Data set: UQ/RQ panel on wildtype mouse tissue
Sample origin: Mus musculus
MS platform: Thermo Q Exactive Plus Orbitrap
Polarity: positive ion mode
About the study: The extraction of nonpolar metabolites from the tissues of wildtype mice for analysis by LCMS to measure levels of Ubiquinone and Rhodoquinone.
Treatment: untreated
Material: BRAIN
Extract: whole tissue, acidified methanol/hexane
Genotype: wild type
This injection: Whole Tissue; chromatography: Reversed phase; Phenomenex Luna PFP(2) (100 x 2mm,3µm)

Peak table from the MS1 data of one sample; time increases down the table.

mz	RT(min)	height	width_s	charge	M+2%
912.553	3.29	2.8e4	11	-	-
886.545	3.30	5.1e4	67	-	-
802.565	3.31	5.0e4	39	-	-
862.526	3.32	3.5e4	4	-	-
740.529	3.33	2.5e4	4	-	-
890.490	3.35	2.8e4	11	-	-
764.527	3.37	3.4e4	4	1	-
882.601	3.37	2.5e4	7	-	-
775.609	3.38	8.1e4	5	-	-
823.542	3.39	2.5e4	3	-	-
818.549	3.40	4.9e4	7	-	-
875.484	3.40	3.5e4	3	-	-
906.509	3.41	3.1e4	4	-	-
907.512	3.43	3.2e4	29	-	-
641.366	3.44	7.9e4	2	-	-
685.388	3.44	5.7e4	5	-	-
842.558	3.45	3.5e4	7	-	-
817.554	3.47	3.7e4	11	-	-
849.549	3.47	2.8e4	22	-	-
738.572	3.47	2.4e4	8	-	-
900.539	3.47	2.4e4	4	-	-
816.575	3.48	6.1e4	6	-	-
862.532	3.48	4.2e4	17	-	-
882.511	3.48	3.7e4	7	-	-
861.518	3.50	3.3e4	11	-	-
846.539	3.50	3.0e4	16	-	-
773.570	3.50	2.8e4	10	-	-
909.535	3.51	3.3e4	3	-	-
918.544	3.52	4.6e4	55	-	-
742.578	3.52	3.0e4	10	1	-
818.541	3.53	5.6e4	11	-	-
740.531	3.54	2.7e4	7	-	-
875.490	3.55	3.9e4	10	-	-
906.501	3.55	3.4e4	20	-	-
880.504	3.56	7.7e4	155	-	-
824.547	3.56	2.6e4	10	-	-
882.493	3.57	2.9e4	4	-	-
890.477	3.58	2.8e4	5	-	-
780.055	3.58	2.8e4	62	-	-
850.560	3.59	6.1e4	74	-	-
863.531	3.59	2.5e4	5	-	-
866.528	3.60	2.6e4	33	-	-
820.586	3.61	4.8e4	13	-	-
819.557	3.61	2.9e4	2	-	-
868.524	3.61	2.5e4	5	-	-
831.557	3.62	2.8e4	16	-	-
864.558	3.62	2.5e4	3	-	-
721.558	3.62	2.4e4	10	-	-
802.551	3.64	4.2e4	5	-	-
909.542	3.64	3.5e4	16	-	-
870.541	3.64	2.7e4	49	-	-
861.496	3.65	3.9e4	13	-	-
821.566	3.66	3.0e4	7	-	-
876.559	3.68	6.6e4	80	-	-
892.515	3.68	2.7e4	5	-	-
842.560	3.69	4.0e4	18	-	-
823.547	3.69	2.8e4	13	-	-
874.489	3.70	7.2e4	59	-	-
912.542	3.70	3.0e4	9	-	-
708.508	3.71	6.4e4	50	-	-
681.487	3.71	5.1e4	14	-	-
700.568	3.71	2.8e4	6	1	-
883.506	3.71	2.6e4	9	-	-
875.489	3.74	4.0e4	9	-	-
857.572	3.74	3.3e4	4	-	-
783.049	3.74	3.1e4	9	-	-
848.564	3.75	4.1e4	11	-	-
877.552	3.76	3.9e4	68	-	-
861.516	3.76	2.9e4	4	-	-
890.481	3.76	2.7e4	10	-	-
867.532	3.76	2.6e4	50	-	-
817.556	3.77	3.9e4	17	-	-
851.542	3.77	2.9e4	32	-	-
818.559	3.78	6.8e4	13	-	-
862.533	3.78	4.0e4	7	-	-
881.509	3.79	5.1e4	28	-	-
857.594	3.80	4.8e4	4	-	-
861.507	3.82	4.5e4	4	-	-
882.507	3.82	3.0e4	11	-	-
886.544	3.83	5.3e4	16	-	-
708.523	3.83	5.2e4	4	-	-
803.557	3.84	2.7e4	17	-	-
855.576	3.85	5.5e4	38	-	-
877.556	3.85	2.8e4	5	-	-
625.518	3.86	7.3e4	118	-	-
846.531	3.87	2.6e4	23	-	-
734.297	3.89	7.2e4	19	-	-
819.579	3.89	3.8e4	5	-	-
842.577	3.89	3.0e4	3	-	-
625.400	3.89	3.0e4	5	-	-
848.555	3.90	4.8e4	7	-	-
905.591	3.90	4.5e4	7	-	-
817.707	3.91	3.5e4	14	-	-
818.579	3.92	7.6e4	12	-	-
857.581	3.92	5.4e4	8	-	-
738.589	3.92	2.7e4	4	-	-
902.561	3.93	4.0e4	60	-	-
821.585	3.93	3.9e4	10	-	-
761.124	3.93	3.4e4	6	-	-
617.588	3.93	2.6e4	28	-	-
721.560	3.94	5.6e4	15	-	-
735.302	3.94	3.6e4	6	-	-
782.272	3.95	6.8e4	17	-	-
637.557	3.95	3.2e4	5	-	-
815.558	3.95	2.9e4	4	-	-
820.611	3.96	8.4e4	14	-	-
734.842	3.96	8.2e4	18	-	-
726.576	3.96	5.5e4	3	-	-
764.500	3.96	4.9e4	8	-	-
695.502	3.96	3.9e4	5	-	-
782.330	3.97	5.1e4	15	-	-
672.526	3.97	3.1e4	3	-	-
824.609	3.98	4.8e4	5	-	-
761.215	3.99	5.9e4	6	-	-
861.617	3.99	4.6e4	11	-	-
862.631	3.99	4.5e4	13	-	-
787.451	3.99	3.0e4	6	-	-
860.632	4.00	8.7e4	14	-	-
761.818	4.00	7.5e4	21	-	-
734.781	4.00	5.7e4	19	-	-
954.797	4.00	3.6e4	12	1	-
815.539	4.01	3.5e4	7	-	-
671.502	4.03	3.7e4	5	-	-
844.522	4.03	3.6e4	4	-	-
824.619	4.04	5.0e4	16	-	-
767.577	4.05	7.1e4	5	-	-
902.754	4.05	5.0e4	12	1	-
900.750	4.05	3.5e4	11	-	-
773.578	4.05	3.0e4	11	-	-
789.632	4.06	5.9e4	7	-	-
929.780	4.06	5.6e4	17	-	-
840.551	4.08	7.7e4	4	-	-
722.509	4.09	8.0e4	19	-	-
616.465	4.09	3.1e4	11	-	-
644.497	4.10	6.5e4	23	-	-
818.596	4.10	6.1e4	7	-	-
658.513	4.10	4.6e4	5	-	-
765.524	4.11	4.5e4	5	-	-
621.441	4.12	4.5e4	13	-	-
603.540	4.13	6.4e4	6	-	-
774.449	4.13	4.6e4	3	-	-
819.598	4.13	3.9e4	18	-	-
604.609	4.13	2.8e4	5	-	-
600.470	4.14	5.6e4	19	1	-
615.636	4.14	5.5e4	7	-	-
818.604	4.14	4.8e4	8	-	-
656.540	4.14	4.0e4	3	-	-
629.516	4.14	3.4e4	5	-	-
920.702	4.14	2.7e4	5	-	-
619.456	4.15	5.8e4	6	-	-
688.522	4.15	5.4e4	24	-	-
658.507	4.15	5.2e4	22	-	-
614.482	4.15	5.1e4	18	-	-
906.535	4.15	4.2e4	10	1	-
723.044	4.15	3.7e4	12	-	-
878.498	4.15	3.1e4	7	-	-
894.699	4.15	2.7e4	4	-	-
686.538	4.16	6.6e4	9	-	-
638.657	4.16	4.1e4	4	1	-
694.029	4.16	3.6e4	10	2	-
643.530	4.16	3.1e4	4	-	-
692.516	4.16	3.0e4	7	-	-
645.501	4.16	2.7e4	7	-	-
696.524	4.16	2.5e4	4	-	-
616.464	4.17	3.5e4	6	-	-
606.971	4.17	3.3e4	6	2	-
635.990	4.17	3.1e4	7	-	-
934.560	4.18	8.2e4	6	1	-
612.506	4.18	5.7e4	9	1	-
698.528	4.18	3.5e4	9	-	-
670.526	4.18	3.4e4	15	-	-
861.500	4.18	3.3e4	6	-	-
626.496	4.18	3.2e4	12	-	-
701.539	4.18	3.1e4	17	-	-
660.493	4.18	3.0e4	5	-	-
714.555	4.18	2.9e4	4	-	-
687.552	4.18	2.8e4	6	-	-
692.540	4.18	2.5e4	4	-	-
642.510	4.19	8.6e4	12	-	-
934.555	4.19	7.5e4	6	1	-
802.608	4.19	4.1e4	7	1	-
868.681	4.19	3.3e4	6	-	-
824.643	4.19	3.2e4	5	-	-
604.453	4.19	2.9e4	7	-	-
781.080	4.19	2.7e4	10	-	-
648.482	4.20	8.4e4	9	2	-
856.517	4.20	7.9e4	10	1	-
677.499	4.20	7.8e4	10	2	-
603.966	4.20	7.6e4	12	-	-
709.506	4.20	7.3e4	9	-	-
707.025	4.20	5.9e4	12	-	-
736.044	4.20	5.5e4	10	1	-
700.547	4.20	5.5e4	15	-	-
765.066	4.20	4.7e4	13	1	-
619.963	4.20	4.3e4	11	-	-
742.567	4.20	4.2e4	22	-	-
640.538	4.20	3.6e4	15	-	-
810.107	4.20	2.8e4	11	-	-
839.119	4.20	2.7e4	4	-	-
666.561	4.20	2.6e4	2	-	-
